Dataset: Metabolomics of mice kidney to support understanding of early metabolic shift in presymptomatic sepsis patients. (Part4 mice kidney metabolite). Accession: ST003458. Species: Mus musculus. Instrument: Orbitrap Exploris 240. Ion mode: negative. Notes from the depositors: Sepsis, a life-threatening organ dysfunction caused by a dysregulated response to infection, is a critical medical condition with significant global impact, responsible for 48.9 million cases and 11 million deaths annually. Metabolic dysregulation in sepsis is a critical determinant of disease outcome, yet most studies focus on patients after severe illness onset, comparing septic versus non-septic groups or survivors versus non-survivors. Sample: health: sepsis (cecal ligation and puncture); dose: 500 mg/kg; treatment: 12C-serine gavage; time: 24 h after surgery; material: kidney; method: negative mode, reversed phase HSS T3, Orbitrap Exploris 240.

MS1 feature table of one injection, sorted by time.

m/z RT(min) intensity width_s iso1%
541.269 6.59 1.0e5 3 -
489.027 6.59 1.0e5 3 -
645.419 6.59 9.5e4 3 -
371.041 6.59 9.2e4 3 -
199.182 6.59 8.6e4 3 -
328.149 6.59 8.1e4 3 -
347.092 6.59 7.0e4 3 -
479.072 6.59 7.0e4 3 -
599.243 6.59 5.8e4 5 -
311.159 6.60 4.4e5 3 14
588.398 6.60 4.0e5 3 37
578.356 6.60 3.0e5 3 36
368.036 6.60 2.6e5 3 -
458.212 6.60 2.3e5 7 20
333.068 6.60 2.2e5 3 -
384.099 6.60 1.8e5 3 -
386.099 6.60 1.8e5 3 -
334.177 6.60 1.8e5 5 35
380.196 6.60 1.7e5 7 19
414.186 6.60 1.5e5 4 -
534.294 6.60 1.5e5 3 -
359.140 6.60 1.1e5 3 -
631.404 6.60 1.1e5 5 44
713.422 6.60 1.1e5 3 -
540.261 6.60 1.1e5 3 -
390.225 6.60 9.5e4 7 -
401.071 6.60 9.3e4 3 -
335.065 6.60 8.2e4 3 -
336.170 6.60 7.9e4 4 -
332.060 6.60 7.7e4 3 -
456.081 6.60 7.6e4 3 -
376.070 6.60 7.2e4 3 -
203.087 6.60 5.8e4 3 -
444.226 6.62 4.3e5 3 24
371.266 6.62 2.6e5 3 17
558.387 6.62 2.1e5 2 -
380.182 6.62 1.9e5 5 -
380.230 6.62 1.7e5 3 -
366.146 6.62 1.7e5 3 -
615.409 6.62 1.7e5 4 32
370.154 6.62 1.4e5 3 -
448.170 6.62 1.3e5 3 -
392.219 6.62 1.2e5 3 -
530.187 6.62 1.1e5 3 -
272.162 6.62 9.5e4 3 -
501.218 6.63 2.0e5 3 -
447.106 6.63 1.7e5 3 -
387.225 6.63 1.6e5 3 -
804.880 6.63 1.3e5 3 73
436.245 6.63 1.2e5 2 -
189.113 6.63 1.2e5 3 -
348.193 6.63 9.9e4 2 -
330.167 6.63 7.3e4 3 -
450.221 6.63 5.9e4 5 -
783.424 6.64 3.8e5 3 -
732.427 6.64 3.8e5 3 38
669.431 6.64 3.7e5 3 37
715.436 6.64 3.4e5 3 37
407.206 6.64 2.8e5 4 20
373.123 6.64 2.7e5 3 -
417.236 6.64 1.7e5 4 -
429.236 6.64 1.6e5 6 24
728.414 6.64 1.6e5 3 -
434.226 6.64 1.5e5 4 35
515.234 6.64 1.2e5 4 -
74.025 6.64 1.1e5 3 -
501.284 6.64 1.1e5 3 43
728.349 6.64 9.5e4 3 -
916.451 6.64 8.7e4 3 106
437.217 6.64 8.1e4 6 -
474.171 6.65 4.0e5 3 22
396.154 6.65 2.7e5 3 -
360.178 6.65 2.2e5 3 -
489.124 6.65 2.1e5 3 -
375.131 6.65 2.0e5 3 -
421.137 6.65 1.9e5 3 -
357.214 6.65 1.7e5 3 -
411.108 6.65 1.7e5 3 -
590.244 6.65 1.7e5 3 -
512.229 6.65 1.5e5 3 -
423.173 6.65 1.2e5 2 -
539.247 6.65 1.2e5 3 -
229.119 6.65 1.2e5 5 -
438.127 6.65 1.1e5 3 -
471.207 6.65 1.1e5 6 -
446.158 6.65 1.0e5 3 -
421.208 6.65 1.0e5 3 -
522.257 6.65 9.4e4 3 -
344.165 6.65 9.0e4 3 -
565.277 6.65 7.2e4 3 -
802.432 6.65 7.1e4 3 -
368.142 6.65 7.0e4 3 -
326.209 6.66 3.0e5 3 17
514.325 6.66 2.6e5 3 -
360.214 6.66 2.1e5 7 22
430.181 6.66 2.0e5 3 -
350.185 6.66 2.0e5 3 -
357.178 6.66 1.9e5 3 22
428.201 6.66 1.7e5 5 -
598.271 6.66 1.4e5 3 -
279.084 6.66 1.2e5 3 -
464.229 6.66 9.9e4 3 -
159.066 6.66 8.5e4 3 -
545.275 6.66 7.6e4 2 -
241.119 6.67 2.7e5 3 -
314.209 6.67 2.6e5 7 17
399.273 6.67 2.3e5 5 12
456.282 6.67 1.8e5 3 -
328.224 6.67 1.4e5 3 -
443.251 6.67 1.1e5 5 -
604.356 6.67 9.2e4 3 -
360.196 6.67 8.1e4 4 -
484.278 6.67 8.0e4 3 -
560.367 6.67 6.5e4 3 -
352.182 6.67 5.9e4 3 -
344.183 6.68 3.3e5 3 14
558.388 6.68 2.8e5 3 37
638.279 6.68 2.1e5 3 56
588.398 6.68 2.1e5 4 -
386.099 6.68 1.9e5 5 -
372.099 6.68 1.8e5 3 -
443.215 6.68 1.5e5 4 -
571.310 6.68 1.2e5 3 -
529.300 6.68 1.1e5 3 -
359.140 6.68 1.1e5 3 -
489.027 6.68 1.1e5 3 -
605.294 6.68 1.0e5 3 -
347.092 6.68 7.8e4 3 -
846.436 6.68 7.0e4 3 -
442.268 6.68 7.0e4 5 -
503.309 6.68 5.9e4 6 -
358.198 6.69 2.8e5 3 -
368.036 6.69 2.7e5 3 -
379.146 6.69 2.3e5 5 -
333.068 6.69 2.1e5 3 -
345.097 6.69 2.0e5 5 -
384.099 6.69 2.0e5 3 -
342.088 6.69 1.8e5 3 -
709.911 6.69 1.8e5 3 92
370.033 6.69 1.7e5 3 41
279.148 6.69 1.6e5 3 -
170.082 6.69 1.6e5 3 -
540.262 6.69 1.5e5 3 -
411.084 6.69 1.5e5 3 -
572.255 6.69 1.2e5 3 -
369.044 6.69 1.2e5 5 -
458.262 6.69 1.2e5 3 -
328.149 6.69 1.1e5 3 -
414.167 6.69 1.1e5 3 -
199.182 6.69 1.1e5 3 -
293.114 6.69 9.6e4 3 -
456.081 6.69 8.9e4 3 -
436.111 6.69 8.5e4 3 -
358.120 6.69 8.2e4 3 -
376.070 6.69 8.2e4 3 -
326.094 6.69 7.9e4 3 -
433.257 6.69 7.8e4 5 -
332.060 6.69 7.2e4 3 -
364.188 6.70 3.7e5 4 22
330.204 6.70 3.4e5 3 -
539.291 6.70 2.9e5 3 -
633.365 6.70 1.8e5 3 -
452.182 6.70 1.4e5 2 -
487.109 6.70 1.2e5 3 -
791.907 6.70 1.2e5 3 101
409.091 6.70 1.2e5 3 -
373.115 6.70 1.1e5 3 -
440.035 6.70 1.1e5 3 -
494.240 6.70 1.1e5 5 -
492.160 6.70 7.2e4 3 -
283.083 6.70 6.3e4 6 -
419.121 6.70 6.0e4 3 -
503.179 6.71 2.4e5 3 -
428.252 6.71 1.7e5 3 21
334.123 6.71 1.7e5 3 -
517.325 6.71 1.6e5 3 -
425.163 6.71 1.6e5 3 23
747.332 6.71 1.4e5 3 -
627.297 6.71 1.2e5 3 -
444.196 6.71 1.2e5 4 -
549.282 6.71 9.9e4 3 -
478.181 6.71 6.0e4 4 -
676.295 6.73 2.7e5 3 -
521.335 6.73 2.3e5 3 34
415.220 6.73 1.7e5 3 -
392.183 6.73 1.0e5 6 -
546.294 6.73 8.3e4 3 -
551.309 6.73 8.1e4 2 -
431.194 6.73 7.8e4 3 -
131.071 6.73 5.9e4 3 -
328.224 6.74 2.6e5 3 -
518.335 6.74 1.9e5 2 34
404.192 6.74 1.6e5 4 -
797.416 6.74 1.3e5 3 49
529.212 6.74 1.1e5 3 -
405.251 6.74 1.0e5 5 -
225.008 6.74 9.8e4 7 -
594.330 6.74 8.3e4 3 -
517.194 6.74 5.9e4 5 -
334.177 6.75 3.2e5 3 19
121.030 6.75 3.0e5 3 -
350.172 6.75 2.9e5 3 -
371.230 6.75 2.5e5 3 18
803.478 6.75 1.5e5 3 -
384.156 6.75 1.3e5 3 -
486.257 6.75 1.2e5 3 35
207.012 6.75 9.7e4 3 -
300.136 6.75 8.3e4 4 -
556.261 6.75 7.7e4 4 -
158.082 6.75 7.4e4 7 -
374.222 6.75 7.0e4 3 -
414.180 6.76 3.9e5 3 24
521.298 6.76 3.5e5 2 -
656.367 6.76 3.0e5 3 32
357.128 6.76 2.4e5 3 -
424.209 6.76 1.9e5 3 23
320.162 6.76 1.5e5 3 -
563.297 6.76 1.3e5 3 -
441.199 6.76 1.3e5 3 -
378.203 6.76 1.2e5 3 -
452.238 6.76 8.8e4 3 -
275.104 6.76 7.8e4 3 -
478.245 6.76 6.3e4 6 -
215.092 6.76 5.7e4 5 -
573.326 6.76 5.7e4 3 -
345.143 6.77 2.7e5 3 -
377.080 6.77 2.4e5 3 -
654.236 6.77 1.6e5 3 -
644.207 6.77 1.5e5 3 -
638.357 6.77 1.5e5 3 -
372.214 6.77 1.3e5 3 -
402.021 6.77 1.3e5 3 -
420.083 6.77 1.1e5 3 -
404.018 6.77 1.0e5 3 34
379.081 6.77 9.6e4 3 -
418.084 6.77 9.5e4 3 -
612.338 6.77 9.5e4 3 -
389.186 6.77 9.1e4 3 -
445.068 6.77 8.5e4 3 -
367.052 6.77 8.0e4 5 -
403.028 6.77 6.7e4 3 -
168.989 6.77 5.8e4 4 -
573.235 6.78 3.7e5 3 25
675.364 6.78 3.3e5 3 76
595.269 6.78 1.5e5 3 -
673.285 6.78 1.2e5 3 -
307.130 6.78 1.2e5 3 -
455.207 6.78 8.8e4 3 -
474.186 6.78 7.7e4 3 -
465.235 6.78 5.9e4 5 -
677.425 6.79 4.2e5 3 41
471.202 6.79 2.6e5 3 25
528.316 6.79 2.6e5 3 26
344.219 6.79 2.1e5 3 -
485.187 6.79 1.6e5 3 -
457.267 6.79 1.6e5 3 -
498.221 6.79 1.4e5 3 -
533.223 6.79 1.4e5 3 -
159.066 6.79 1.3e5 4 -
407.170 6.79 1.2e5 3 -
115.076 6.79 9.7e4 3 -
417.199 6.79 7.5e4 3 -
371.193 6.79 7.2e4 3 -
481.230 6.79 7.1e4 3 -
470.335 6.79 6.9e4 3 -
494.207 6.79 6.8e4 3 -
314.172 6.80 3.5e5 3 -
458.244 6.80 2.8e5 3 22
428.165 6.80 1.8e5 3 -
725.378 6.80 9.2e4 3 -
458.213 6.80 8.1e4 3 -
492.245 6.80 7.3e4 3 -
535.202 6.80 6.3e4 3 -
364.201 6.81 3.5e5 3 -
728.493 6.81 2.9e5 3 -
392.219 6.81 2.7e5 3 18
657.456 6.81 2.7e5 3 -
391.220 6.81 2.0e5 3 -
461.089 6.81 1.2e5 3 -
378.167 6.81 1.2e5 3 -
942.509 6.81 1.1e5 3 -
192.067 6.81 9.7e4 3 -
570.276 6.81 7.6e4 3 -
506.211 6.81 6.6e4 3 -
499.289 6.82 2.0e5 3 -
503.251 6.82 1.5e5 3 25
598.307 6.82 1.4e5 5 -
616.262 6.82 1.0e5 5 40
538.246 6.82 9.7e4 5 -
520.292 6.82 9.3e4 3 -
643.440 6.82 7.4e4 3 -
565.264 6.82 7.2e4 5 -
544.262 6.82 7.1e4 3 -
430.160 6.82 6.6e4 4 -
451.061 6.82 5.8e4 3 -
606.388 6.84 3.0e5 5 29
428.202 6.84 2.2e5 3 -
431.233 6.84 1.1e5 3 -
407.206 6.84 1.0e5 9 -
735.417 6.84 8.1e4 3 45
236.979 6.84 7.4e4 5 -
460.224 6.84 5.7e4 8 -
570.326 6.85 3.3e5 3 -
606.303 6.85 3.1e5 3 -
448.241 6.85 2.7e5 3 -
592.372 6.85 2.7e5 3 30
545.226 6.85 2.6e5 3 29
684.320 6.85 2.5e5 3 -
472.268 6.85 2.2e5 3 -
437.217 6.85 2.2e5 8 -
204.070 6.85 1.8e5 3 -
633.321 6.85 1.8e5 3 -
467.210 6.85 1.5e5 3 27
170.082 6.85 1.4e5 3 -
406.084 6.85 1.4e5 4 -
230.140 6.85 1.3e5 3 -
654.236 6.85 1.3e5 3 -
629.309 6.85 1.3e5 3 -
543.316 6.85 1.1e5 3 -
616.332 6.85 1.0e5 3 45
709.396 6.85 1.0e5 3 -
608.300 6.85 9.5e4 3 -
413.053 6.85 9.0e4 5 -
494.232 6.85 8.1e4 3 -
472.228 6.85 8.1e4 7 -
670.300 6.85 8.1e4 3 -
387.225 6.85 8.0e4 3 -
313.132 6.85 7.8e4 3 -
579.292 6.85 7.4e4 6 -
404.018 6.85 7.3e4 5 39
247.119 6.85 7.2e4 3 -
657.309 6.85 6.7e4 5 -
477.238 6.85 6.6e4 3 -
513.304 6.85 6.5e4 3 -
809.402 6.85 6.4e4 3 109
444.227 6.85 6.3e4 7 -
439.215 6.85 5.9e4 8 -
663.409 6.86 4.2e5 3 35
385.246 6.86 2.9e5 3 20
431.251 6.86 2.8e5 3 21
542.245 6.86 2.6e5 3 -
578.356 6.86 1.5e5 3 -
428.252 6.86 1.2e5 3 -
440.219 6.86 9.5e4 3 -
594.330 6.86 9.5e4 3 -
474.257 6.86 8.5e4 3 -
847.932 6.86 8.3e4 2 77
706.415 6.86 8.1e4 3 -
447.247 6.86 6.7e4 6 -
445.068 6.86 6.4e4 4 -
548.273 6.86 6.4e4 5 -
515.234 6.87 3.1e5 8 27
391.149 6.87 3.0e5 5 -
626.356 6.87 2.7e5 3 44
462.186 6.87 2.4e5 3 19
415.256 6.87 2.4e5 3 23
345.143 6.87 2.4e5 5 15
394.198 6.87 2.1e5 3 24
348.193 6.87 2.1e5 5 -
384.170 6.87 1.9e5 5 19
679.404 6.87 1.6e5 4 38
413.131 6.87 1.6e5 5 -
340.224 6.87 1.4e5 3 -
451.233 6.87 1.2e5 3 -
464.235 6.87 1.2e5 6 -
644.208 6.87 9.2e4 3 -
693.421 6.87 9.1e4 3 -
536.286 6.87 7.5e4 3 -
311.943 6.87 7.5e4 3 -
411.189 6.87 6.5e4 3 -
357.948 6.87 6.2e4 3 -
412.049 6.88 4.4e5 5 -
172.098 6.88 3.1e5 3 -
443.251 6.88 3.1e5 3 -
377.081 6.88 2.3e5 5 23
429.236 6.88 2.2e5 3 27
217.108 6.88 2.2e5 3 -
414.046 6.88 1.5e5 5 -
614.302 6.88 1.2e5 3 -
500.309 6.88 1.1e5 3 -
608.230 6.88 8.9e4 2 43
525.255 6.88 7.9e4 3 -
585.325 6.88 7.7e4 3 -
556.261 6.88 6.9e4 3 -
167.035 6.88 6.8e4 3 -
575.356 6.88 6.7e4 3 -
362.133 6.88 6.3e4 4 -
391.199 6.88 5.8e4 3 -
478.246 6.88 5.6e4 5 -
371.230 6.89 3.3e5 5 19
521.299 6.89 1.7e5 3 -
350.151 6.89 1.7e5 3 -
587.342 6.89 8.4e4 3 -
649.393 6.89 7.3e4 6 -
334.177 6.89 5.6e4 3 -
357.214 6.90 4.3e5 4 17
330.204 6.90 3.9e5 3 18
289.141 6.90 3.2e5 3 15
401.241 6.90 2.4e5 7 23
357.128 6.90 2.1e5 3 -
